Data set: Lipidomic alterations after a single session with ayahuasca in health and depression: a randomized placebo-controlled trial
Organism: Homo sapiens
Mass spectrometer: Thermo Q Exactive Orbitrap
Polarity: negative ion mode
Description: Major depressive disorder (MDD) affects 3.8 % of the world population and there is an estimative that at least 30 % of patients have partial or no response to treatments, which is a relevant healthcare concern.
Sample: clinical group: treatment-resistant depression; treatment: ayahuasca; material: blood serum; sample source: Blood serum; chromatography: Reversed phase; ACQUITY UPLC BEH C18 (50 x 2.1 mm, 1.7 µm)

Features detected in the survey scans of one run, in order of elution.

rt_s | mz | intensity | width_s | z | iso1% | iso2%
812 | 467.2878 | 1.7e5 | 6 | - | - | -
812 | 594.3129 | 1.6e5 | 7 | - | - | -
813 | 371.2072 | 2.4e5 | 14 | - | - | -
813 | 503.0239 | 2.3e5 | 7 | - | - | -
813 | 475.2545 | 2.0e5 | 15 | - | - | -
813 | 543.2831 | 2.0e5 | 7 | - | - | -
813 | 363.2025 | 1.9e5 | 9 | - | - | -
813 | 536.2710 | 1.7e5 | 4 | - | - | -
814 | 221.9993 | 4.0e5 | 19 | - | - | -
814 | 345.0343 | 2.7e5 | 16 | - | - | -
814 | 188.0050 | 2.4e5 | 16 | - | - | -
814 | 385.1872 | 2.1e5 | 7 | - | - | -
814 | 519.2804 | 2.0e5 | 10 | - | - | -
814 | 687.5715 | 1.9e5 | 7 | - | - | -
814 | 473.2388 | 1.9e5 | 9 | - | - | -
814 | 525.2466 | 1.5e5 | 7 | - | - | -
814 | 401.1816 | 1.3e5 | 12 | - | - | -
814 | 536.9743 | 4.1e5 | 12 | - | - | -
814 | 216.9857 | 3.8e5 | 12 | - | - | -
814 | 451.2103 | 2.8e5 | 10 | - | - | -
814 | 502.0281 | 2.7e5 | 16 | - | - | -
814 | 405.2128 | 2.3e5 | 11 | - | - | -
814 | 327.1806 | 2.2e5 | 6 | - | - | -
814 | 415.1971 | 2.1e5 | 10 | - | - | -
814 | 257.0517 | 2.1e5 | 18 | - | - | -
814 | 168.9993 | 1.4e5 | 8 | - | - | -
814 | 471.2592 | 1.3e5 | 4 | - | - | -
815 | 473.2754 | 2.9e5 | 15 | - | - | -
815 | 429.2490 | 2.8e5 | 10 | - | - | -
815 | 359.2078 | 2.6e5 | 5 | - | - | -
815 | 373.2229 | 2.4e5 | 4 | - | - | -
815 | 489.2704 | 2.2e5 | 9 | - | - | -
815 | 417.2492 | 2.2e5 | 7 | - | - | -
815 | 236.9714 | 2.2e5 | 20 | - | - | -
815 | 459.2598 | 2.1e5 | 13 | - | - | -
815 | 131.0712 | 1.9e5 | 21 | - | - | -
815 | 419.2289 | 1.8e5 | 3 | - | - | -
815 | 145.0870 | 1.3e5 | 7 | - | - | -
815 | 148.9701 | 1.2e5 | 6 | - | - | -
815 | 347.1709 | 1.2e5 | 9 | - | - | -
816 | 331.1762 | 2.9e5 | 10 | - | - | -
816 | 517.3006 | 2.3e5 | 7 | - | - | -
816 | 494.2241 | 2.3e5 | 10 | - | - | -
816 | 487.2546 | 1.8e5 | 7 | - | - | -
816 | 287.1502 | 1.6e5 | 5 | - | - | -
816 | 387.1659 | 1.6e5 | 10 | - | - | -
816 | 303.1811 | 1.4e5 | 4 | - | - | -
816 | 345.1922 | 1.3e5 | 9 | - | - | -
816 | 354.0132 | 1.1e5 | 4 | - | - | -
817 | 220.0106 | 2.9e5 | 18 | - | - | -
817 | 162.0196 | 2.7e5 | 22 | - | - | -
817 | 391.1977 | 2.5e5 | 12 | - | - | -
817 | 245.1030 | 2.2e5 | 6 | - | - | -
817 | 239.1287 | 2.0e5 | 14 | - | - | -
817 | 449.2395 | 2.0e5 | 4 | - | - | -
817 | 333.1919 | 1.7e5 | 11 | - | - | -
817 | 493.3382 | 1.7e5 | 5 | - | - | -
817 | 217.0755 | 1.7e5 | 14 | - | - | -
817 | 675.9948 | 1.6e5 | 4 | - | - | -
817 | 434.2032 | 1.6e5 | 4 | - | - | -
817 | 359.0838 | 1.5e5 | 7 | - | - | -
817 | 508.2395 | 1.4e5 | 9 | - | - | -
817 | 285.1344 | 1.4e5 | 5 | - | - | -
817 | 778.5874 | 2.8e5 | 12 | - | - | -
817 | 531.3166 | 2.3e5 | 11 | - | - | -
817 | 610.3076 | 1.6e5 | 4 | - | - | -
817 | 159.1025 | 1.6e5 | 25 | - | - | -
817 | 315.1812 | 1.6e5 | 15 | - | - | -
817 | 353.1369 | 1.4e5 | 7 | - | - | -
817 | 589.3587 | 1.4e5 | 3 | - | - | -
817 | 346.0013 | 1.2e5 | 9 | - | - | -
818 | 389.2179 | 2.6e5 | 18 | - | - | -
818 | 403.2701 | 1.8e5 | 8 | - | - | -
818 | 399.2381 | 1.8e5 | 9 | - | - | -
818 | 503.2865 | 1.5e5 | 9 | - | - | -
818 | 156.9122 | 1.4e5 | 5 | - | - | -
818 | 361.1867 | 1.1e5 | 5 | - | - | -
819 | 136.8629 | 3.7e5 | 10 | - | - | -
819 | 445.2438 | 3.2e5 | 20 | - | - | -
819 | 375.2021 | 2.9e5 | 15 | - | - | -
819 | 501.3067 | 2.1e5 | 12 | - | - | -
819 | 125.9000 | 3.6e5 | 5 | - | - | -
819 | 287.1136 | 1.9e5 | 10 | - | - | -
819 | 127.9964 | 1.7e5 | 12 | - | - | -
819 | 153.0920 | 1.4e5 | 10 | - | - | -
819 | 299.1861 | 1.2e5 | 6 | - | - | -
819 | 147.9464 | 8.0e4 | 7 | - | - | -
820 | 140.9724 | 1.9e5 | 25 | - | - | -
820 | 438.1981 | 1.5e5 | 5 | - | - | -
820 | 313.1296 | 1.2e5 | 4 | - | - | -
820 | 255.1236 | 1.0e5 | 18 | - | - | -
821 | 141.0111 | 4.1e5 | 15 | - | - | -
821 | 257.1394 | 2.3e5 | 15 | - | - | -
821 | 419.2284 | 1.6e5 | 4 | - | - | -
821 | 779.9935 | 1.5e5 | 6 | - | - | -
821 | 431.1919 | 1.2e5 | 6 | - | - | -
821 | 334.9703 | 9.8e4 | 5 | - | - | -
822 | 202.9969 | 3.3e5 | 12 | - | - | -
822 | 125.9001 | 3.0e5 | 3 | - | - | -
822 | 127.8972 | 1.9e5 | 7 | - | - | -
822 | 209.0041 | 1.5e5 | 6 | - | - | -
822 | 141.0244 | 1.5e5 | 7 | - | - | -
822 | 712.9608 | 1.4e5 | 6 | - | - | -
822 | 403.1968 | 1.3e5 | 7 | - | - | -
822 | 238.9893 | 1.3e5 | 11 | - | - | -
822 | 627.0176 | 1.9e5 | 6 | - | - | -
822 | 376.9867 | 1.2e5 | 4 | - | - | -
823 | 291.0071 | 1.1e5 | 5 | - | - | -
823 | 299.2227 | 8.9e4 | 5 | - | - | -
824 | 141.0117 | 3.4e5 | 17 | - | - | -
824 | 174.0018 | 3.2e5 | 6 | - | - | -
824 | 247.0135 | 3.2e5 | 8 | - | - | -
825 | 173.0817 | 2.2e5 | 12 | - | - | -
825 | 592.9088 | 9.4e4 | 6 | - | - | -
825 | 214.9876 | 9.3e4 | 4 | - | - | -
825 | 224.0231 | 9.1e4 | 10 | - | - | -
825 | 467.2874 | 8.7e4 | 4 | - | - | -
825 | 352.9172 | 4.1e5 | 5 | - | - | -
825 | 282.9480 | 2.4e5 | 6 | - | - | -
825 | 516.9224 | 2.0e5 | 4 | - | - | -
825 | 440.9378 | 1.7e5 | 4 | - | - | -
825 | 178.9505 | 1.5e5 | 7 | - | - | -
825 | 171.0273 | 1.4e5 | 7 | - | - | -
825 | 260.9537 | 1.4e5 | 5 | - | - | -
825 | 598.9256 | 1.1e5 | 4 | - | - | -
826 | 178.9630 | 3.7e5 | 7 | - | - | -
826 | 117.0193 | 3.5e5 | 7 | - | - | -
826 | 358.9345 | 3.5e5 | 5 | - | - | -
826 | 434.9198 | 2.7e5 | 5 | - | - | -
826 | 216.9093 | 1.1e5 | 4 | - | - | -
827 | 148.9701 | 2.3e5 | 10 | - | - | -
827 | 336.8594 | 8.5e4 | 4 | - | - | -
828 | 197.9630 | 2.1e5 | 8 | - | - | -
828 | 230.0280 | 1.1e5 | 7 | - | - | -
828 | 253.1442 | 8.4e4 | 5 | - | - | -
828 | 201.9969 | 8.8e4 | 4 | - | - | -
828 | 260.8733 | 8.0e4 | 5 | - | - | -
829 | 125.9001 | 2.2e5 | 7 | - | - | -
829 | 221.8003 | 1.2e5 | 9 | - | - | -
829 | 285.0651 | 9.5e4 | 10 | - | - | -
829 | 214.8328 | 8.3e4 | 5 | - | - | -
829 | 214.0252 | 8.2e4 | 5 | - | - | -
830 | 147.9629 | 1.6e5 | 13 | - | - | -
830 | 157.9943 | 7.9e4 | 15 | - | - | -
830 | 146.9716 | 1.3e5 | 4 | - | - | -
830 | 257.2124 | 8.9e4 | 7 | - | - | -
830 | 310.9485 | 8.1e4 | 5 | - | - | -
831 | 146.9597 | 1.2e5 | 6 | - | - | -
831 | 396.9305 | 7.8e4 | 8 | - | - | -
832 | 275.1503 | 8.2e4 | 8 | - | - | -
832 | 251.9809 | 7.4e4 | 3 | - | - | -
833 | 203.0298 | 8.9e4 | 3 | - | - | -
833 | 183.0662 | 7.9e4 | 6 | - | - | -
833 | 313.2386 | 1.1e5 | 10 | - | - | -
833 | 405.2856 | 7.0e4 | 4 | - | - | -
836 | 287.1865 | 7.8e4 | 3 | - | - | -
